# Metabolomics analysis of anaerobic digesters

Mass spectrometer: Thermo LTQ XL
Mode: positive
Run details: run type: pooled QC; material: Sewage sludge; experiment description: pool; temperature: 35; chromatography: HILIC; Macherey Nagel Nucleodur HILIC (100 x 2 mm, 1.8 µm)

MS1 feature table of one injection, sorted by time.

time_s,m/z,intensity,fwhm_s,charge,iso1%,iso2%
453,361.229,1.0e5,19,-,-,-
453,359.223,6.4e4,20,2,33,-
453,359.742,2.6e4,14,-,-,-
453,320.118,1.6e4,17,-,-,-
454,698.986,6.6e4,11,2,42,-
454,326.067,1.3e4,9,-,-,-
454,438.378,1.1e4,10,-,-,-
454,571.221,9.3e3,8,-,-,-
454,303.141,9.0e3,11,-,-,-
455,360.737,5.6e4,23,-,-,-
455,359.211,1.7e4,16,-,-,-
455,359.254,1.5e4,20,-,-,-
455,199.180,1.5e4,43,-,-,-
455,279.159,1.5e4,6,-,-,-
456,60.044,3.5e5,8,-,-,-
456,340.259,1.7e5,10,2,43,-
456,268.098,1.7e4,6,-,-,-
456,299.189,1.6e4,27,-,-,-
456,780.456,1.3e4,11,-,-,-
456,650.396,1.0e4,7,-,-,-
457,359.261,1.1e4,7,-,-,-
458,652.411,5.1e4,9,1,31,-
458,719.477,3.3e4,18,-,-,-
458,358.270,2.9e4,11,-,-,-
458,673.341,2.2e4,22,-,-,-
458,698.485,9.2e4,10,1,27,-
458,738.568,8.5e4,36,1,32,-
458,286.119,4.6e4,22,-,-,-
458,265.154,3.1e4,10,-,-,-
458,755.431,2.5e4,17,-,-,-
458,286.108,2.5e4,13,-,-,-
459,280.173,1.3e4,22,-,-,-
460,753.435,6.4e4,25,-,-,-
461,737.565,2.0e5,35,-,-,-
461,624.379,1.8e4,33,-,-,-
461,360.228,1.6e4,5,-,-,-
462,361.731,5.2e4,11,-,-,-
462,146.093,2.1e4,33,-,-,-
462,359.218,1.9e4,11,-,-,-
462,197.164,1.5e4,13,-,-,-
462,740.463,1.4e4,4,-,-,-
462,318.181,1.4e4,20,-,-,-
462,260.222,1.3e4,16,-,-,-
462,378.321,1.1e4,10,-,-,-
462,756.435,1.1e4,21,-,-,-
462,243.287,9.7e3,11,-,-,-
463,696.437,3.4e4,18,1,36,-
463,754.439,3.1e4,19,-,-,-
463,668.406,1.4e4,27,-,-,-
464,359.744,2.2e4,20,-,-,-
465,359.224,5.0e4,5,-,-,-
465,194.658,1.1e4,28,-,-,-
465,289.097,2.6e4,6,-,-,-
465,359.250,2.4e4,16,-,-,-
466,60.044,3.5e5,12,-,-,-
466,155.154,4.1e4,11,-,-,-
466,325.072,1.8e4,12,-,-,-
466,380.255,1.6e4,11,-,-,-
466,167.110,8.2e3,4,-,-,-
467,79.989,2.9e5,20,-,-,-
467,165.109,1.9e5,7,-,-,-
467,717.366,1.9e4,6,-,-,-
467,279.159,1.7e4,12,-,-,-
467,479.277,8.9e3,9,-,-,-
468,164.099,1.6e4,36,-,-,-
469,246.206,2.2e5,22,-,-,-
469,164.079,1.4e4,9,-,-,-
469,164.140,1.4e4,12,-,-,-
469,362.211,9.4e3,18,-,-,-
469,286.099,9.3e3,8,-,-,-
470,161.107,5.6e4,7,-,-,-
470,144.080,3.0e4,4,-,-,-
470,122.096,2.6e4,9,-,-,-
470,501.785,2.5e4,6,-,-,-
470,367.732,1.2e4,11,-,-,-
470,112.895,1.2e4,42,-,-,-
470,124.086,1.1e4,28,-,-,-
470,69.044,9.3e3,5,-,-,-
470,269.099,8.5e3,6,-,-,-
470,111.091,7.9e3,9,-,-,-
471,268.097,2.5e4,26,-,-,-
471,696.440,2.1e4,7,-,-,-
471,325.072,1.7e4,10,-,-,-
471,281.116,1.3e4,9,-,-,-
471,83.060,1.2e4,18,-,-,-
471,336.192,1.1e4,13,-,-,-
471,356.352,8.3e3,5,-,-,-
472,247.209,3.0e4,14,-,-,-
472,389.713,2.6e4,6,-,-,-
472,262.201,1.9e4,19,-,-,-
472,288.117,1.8e4,9,-,-,-
472,370.735,1.5e4,6,-,-,-
472,178.133,1.1e4,7,-,-,-
473,286.107,2.6e4,18,-,-,-
473,202.180,1.7e4,28,-,-,-
473,60.044,3.1e5,4,-,-,-
473,344.254,3.5e4,20,-,-,-
473,144.982,3.0e4,41,-,-,-
473,367.230,2.3e4,11,-,-,-
473,286.122,2.1e4,26,-,-,-
473,740.464,1.9e4,10,1,55,-
473,761.393,1.4e4,11,-,-,-
473,111.091,9.0e3,5,-,-,-
475,379.249,3.9e4,12,2,56,-
475,178.125,2.2e4,14,-,-,-
475,232.190,1.4e4,30,-,-,-
475,370.295,1.2e4,30,-,-,-
475,398.002,1.1e4,25,-,-,-
476,102.074,2.3e4,34,-,-,-
476,166.112,1.6e4,12,-,-,-
476,326.066,1.3e4,21,-,-,-
477,146.094,1.6e4,9,-,-,-
477,289.112,1.4e4,17,-,-,-
477,306.264,1.2e4,52,-,-,-
478,165.109,3.0e5,11,1,6,-
478,192.141,5.0e4,16,-,-,-
478,366.202,1.4e4,27,-,-,-
479,300.289,1.5e4,5,-,-,-
479,225.134,1.2e4,17,-,-,-
479,345.170,8.6e3,10,-,-,-
480,295.165,3.0e4,20,-,-,-
480,401.763,2.4e4,10,-,-,-
480,264.145,9.8e3,15,-,-,-
480,479.276,9.7e3,6,-,-,-
480,694.423,8.3e3,9,-,-,-
480,370.736,7.8e3,5,-,-,-
481,392.748,1.4e4,10,-,-,-
481,329.152,1.1e4,5,-,-,-
481,442.327,9.1e3,13,-,-,-
482,411.726,3.0e4,8,2,38,-
482,784.491,1.5e4,14,-,-,-
482,153.090,1.3e4,12,-,-,-
482,196.952,1.3e4,16,-,-,-
482,279.159,1.2e4,12,-,-,-
482,390.765,1.2e4,11,-,-,-
482,189.032,1.1e4,7,-,-,-
482,79.989,3.6e5,9,-,-,-
482,165.109,3.0e5,6,-,-,-
482,401.262,7.1e4,13,-,-,-
482,286.105,2.0e4,13,-,-,-
482,391.284,1.0e4,27,-,-,-
482,131.162,9.0e3,27,-,-,-
482,414.761,8.1e3,9,-,-,-
482,111.066,7.7e3,8,-,-,-
483,60.044,3.5e5,8,-,-,-
483,164.106,7.2e4,6,-,-,-
483,120.966,9.3e3,17,-,-,-
483,571.220,9.1e3,5,-,-,-
484,178.122,2.3e4,8,-,-,-
484,164.171,1.8e4,10,-,-,-
484,380.301,1.6e4,7,-,-,-
484,334.274,1.1e4,6,-,-,-
484,370.332,8.9e3,6,-,-,-
485,423.275,6.6e4,13,2,48,-
485,164.105,5.5e4,6,-,-,-
485,164.104,3.8e4,7,-,-,-
485,500.379,1.7e4,9,-,-,-
485,286.124,1.6e4,9,-,-,-
485,402.313,1.5e4,6,-,-,-
485,167.110,1.3e4,40,-,-,-
485,464.334,1.2e4,9,-,-,-
485,267.171,1.2e4,21,-,-,-
485,158.153,9.4e3,21,-,-,-
485,445.301,9.1e3,25,-,-,-
486,453.343,2.1e5,9,2,36,-
486,263.142,4.0e4,21,-,-,-
486,180.138,3.4e4,6,-,-,-
486,267.133,2.0e4,8,-,-,-
486,530.291,1.0e4,13,-,-,-
487,325.073,2.0e4,14,-,-,-
487,387.246,1.2e4,19,-,-,-
487,479.276,9.9e3,13,-,-,-
488,164.099,1.4e4,11,-,-,-
488,146.099,1.4e4,45,-,-,-
488,444.205,8.4e3,5,-,-,-
488,474.313,8.0e3,8,-,-,-
488,304.248,7.7e3,11,-,-,-
489,433.740,2.7e4,13,-,-,-
489,121.064,2.1e4,4,-,-,-
489,409.259,2.0e4,29,2,75,-
489,111.091,1.0e4,15,-,-,-
490,138.091,6.9e4,5,-,-,-
490,424.326,1.7e4,5,-,-,-
490,473.821,1.3e4,10,-,-,-
490,123.096,1.1e4,4,-,-,-
490,434.792,9.7e3,4,-,-,-
490,171.068,8.8e3,6,-,-,-
490,164.106,6.7e4,6,-,-,-
490,456.255,1.8e4,11,-,-,-
490,419.723,1.0e4,21,-,-,-
490,270.093,7.8e3,5,-,-,-
491,165.109,3.5e5,7,-,-,-
491,100.112,1.8e4,6,-,-,-
491,124.087,9.0e3,21,-,-,-
492,60.044,3.5e5,9,-,-,-
492,109.076,2.4e4,13,-,-,-
492,446.340,2.0e4,4,-,-,-
492,701.497,1.9e4,9,-,-,-
492,309.180,1.7e4,6,-,-,-
492,441.737,1.1e4,17,-,-,-
